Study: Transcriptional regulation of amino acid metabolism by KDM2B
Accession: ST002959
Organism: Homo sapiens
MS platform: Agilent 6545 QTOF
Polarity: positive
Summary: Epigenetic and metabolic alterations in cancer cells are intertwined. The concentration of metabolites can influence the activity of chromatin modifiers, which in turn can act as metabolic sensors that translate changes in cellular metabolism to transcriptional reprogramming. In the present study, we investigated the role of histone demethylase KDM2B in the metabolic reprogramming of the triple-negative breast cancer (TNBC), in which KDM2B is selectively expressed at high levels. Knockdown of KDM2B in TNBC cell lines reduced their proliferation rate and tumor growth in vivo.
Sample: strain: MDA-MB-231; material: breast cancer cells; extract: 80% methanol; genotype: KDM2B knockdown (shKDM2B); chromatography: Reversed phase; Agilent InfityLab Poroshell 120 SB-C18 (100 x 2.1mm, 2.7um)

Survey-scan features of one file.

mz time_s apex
444.4581 3 2.4e5
102.0915 45 6.8e5
102.1279 51 6.2e5
173.0283 55 5.5e5
246.0890 58 6.2e5
245.0814 58 3.0e5
303.1472 58 2.2e5
125.0389 58 2.0e5
302.1388 58 1.8e5
307.6520 59 1.5e6
291.6391 59 8.6e5
343.1437 59 3.9e5
199.1687 59 1.7e5
230.1167 60 4.6e5
287.1747 60 3.5e5
214.1394 61 1.4e6
271.1973 61 6.6e5
325.6267 61 5.7e5
247.0140 61 1.5e6
301.1460 61 1.5e6
174.1359 61 1.1e6
145.6071 61 1.1e6
262.9918 61 5.6e5
328.1196 61 5.0e5
330.9301 61 4.5e5
344.0968 61 4.3e5
344.9458 61 4.2e5
286.9577 61 4.0e5
346.9078 61 3.9e5
263.9409 61 3.8e5
348.9405 61 3.5e5
94.1039 61 3.5e5
442.8774 61 3.3e5
171.9914 61 3.3e5
232.1799 61 3.2e5
198.9392 61 3.0e5
277.9563 61 3.0e5
360.9233 61 2.9e5
292.1409 61 2.8e5
231.9660 61 2.6e5
85.5907 61 2.6e5
332.9629 61 2.3e5
216.1373 61 2.1e5
329.1208 61 2.1e5
412.4044 61 1.9e5
264.9539 61 1.9e5
254.0836 61 1.9e5
199.1798 61 1.8e5
109.0346 61 1.7e5
125.9860 62 1.0e6
143.9967 62 9.1e5
172.9784 62 8.2e5
110.0086 62 7.1e5
114.9875 62 7.0e5
88.9905 62 6.7e5
132.0766 62 6.4e5
161.0290 62 6.3e5
102.6170 62 5.5e5
140.9519 62 5.5e5
214.9881 62 5.5e5
176.9703 62 5.5e5
158.0122 62 5.4e5
146.0295 62 5.3e5
174.9749 62 5.2e5
183.1409 62 4.7e5
195.0169 62 4.7e5
200.7654 62 4.6e5
200.9722 62 4.2e5
156.0137 62 3.2e5
144.9474 62 2.9e5
217.9504 62 2.8e5
180.0399 62 2.7e5
311.1413 62 2.3e5
215.9888 62 1.7e5
266.9268 63 1.0e6
268.9598 63 9.7e5
284.9372 63 5.8e5
305.1469 63 4.0e5
599.1652 63 2.6e5
154.9796 64 1.5e6
334.9133 64 1.3e6
318.9366 64 1.3e6
170.9573 64 1.0e6
168.1466 64 1.0e6
386.9240 64 1.0e6
454.9115 64 8.6e5
184.9727 64 5.8e5
225.2040 64 4.0e5
206.9540 64 1.2e6
205.9567 64 9.5e5
590.8856 64 8.7e5
522.8983 64 8.5e5
658.8722 64 7.4e5
440.8690 64 4.8e5
304.8941 64 4.7e5
372.8811 64 2.7e5
696.8445 65 1.5e6
650.8497 65 1.5e6
600.2834 65 1.4e6
193.1308 65 9.8e5
540.8820 65 9.2e5
435.3980 65 8.3e5
406.9483 65 6.0e5
259.0632 65 4.9e5
330.1987 65 1.7e5
191.0759 66 8.4e5
263.1457 66 7.6e5
441.2968 66 4.4e5
236.0710 66 1.8e5
449.3776 66 1.8e5
186.9115 66 8.0e5
152.0315 66 2.8e5
82.0268 66 2.5e5
111.0892 66 2.1e5
306.8490 67 1.5e6
234.8929 67 1.4e6
124.9375 67 7.9e5
308.8467 67 5.9e5
246.8672 67 5.5e5
144.9521 67 4.6e5
166.9340 67 3.6e5
293.1501 67 3.0e5
238.8622 68 1.4e6
502.6772 71 1.5e6
616.5984 71 1.5e6
496.6866 71 1.4e6
234.8927 71 1.4e6
154.8799 71 1.4e6
524.7060 71 1.3e6
614.5988 71 1.3e6
560.6367 71 1.3e6
406.7928 71 1.3e6
89.1076 71 1.3e6
618.5948 71 1.1e6
554.6458 71 8.7e5
732.5139 71 8.0e5
674.5552 71 8.0e5
308.2171 71 8.0e5
684.5850 71 7.8e5
582.6655 71 7.5e5
530.6519 71 7.2e5
672.5601 71 7.0e5
792.4687 71 6.6e5
590.6069 71 6.2e5
114.8927 71 6.2e5
688.5542 71 6.0e5
106.9506 71 6.0e5
580.6695 71 5.9e5
734.5110 71 5.6e5
640.6264 71 4.5e5
288.7679 71 4.5e5
798.4158 71 4.1e5
740.5475 71 4.0e5
218.1859 71 4.0e5
736.5088 71 3.7e5
806.4443 71 3.7e5
100.9171 71 3.6e5
404.6844 71 3.2e5
602.5742 71 3.1e5
788.4759 71 3.0e5
646.5700 71 2.9e5
168.1468 71 2.7e5
704.5265 71 2.7e5
644.6207 71 2.6e5
670.5626 71 2.4e5
619.5809 71 2.2e5
850.4292 71 2.1e5
680.5001 71 1.8e5
251.1590 72 1.5e6
516.6745 72 1.5e6
572.6354 72 1.5e6
296.8200 72 1.4e6
550.6067 72 1.4e6
238.8618 72 1.4e6
446.6695 72 1.3e6
328.7548 72 1.3e6
408.7887 72 1.3e6
271.0396 72 1.3e6
266.0099 72 1.2e6
486.6569 72 1.2e6
574.6323 72 1.2e6
193.1308 72 1.1e6
356.7761 72 1.1e6
298.8174 72 1.1e6
604.5712 72 1.1e6
464.7517 72 1.1e6
366.9119 72 1.0e6
512.6800 72 9.8e5
292.8718 72 9.7e5
156.8771 72 9.6e5
472.6932 72 9.3e5
784.4365 72 9.2e5
316.9856 72 9.2e5
354.7791 72 9.1e5
522.7086 72 8.7e5
186.9115 72 8.3e5
414.7341 72 8.3e5
435.3978 72 8.0e5
526.7038 72 8.0e5
278.9218 72 7.9e5
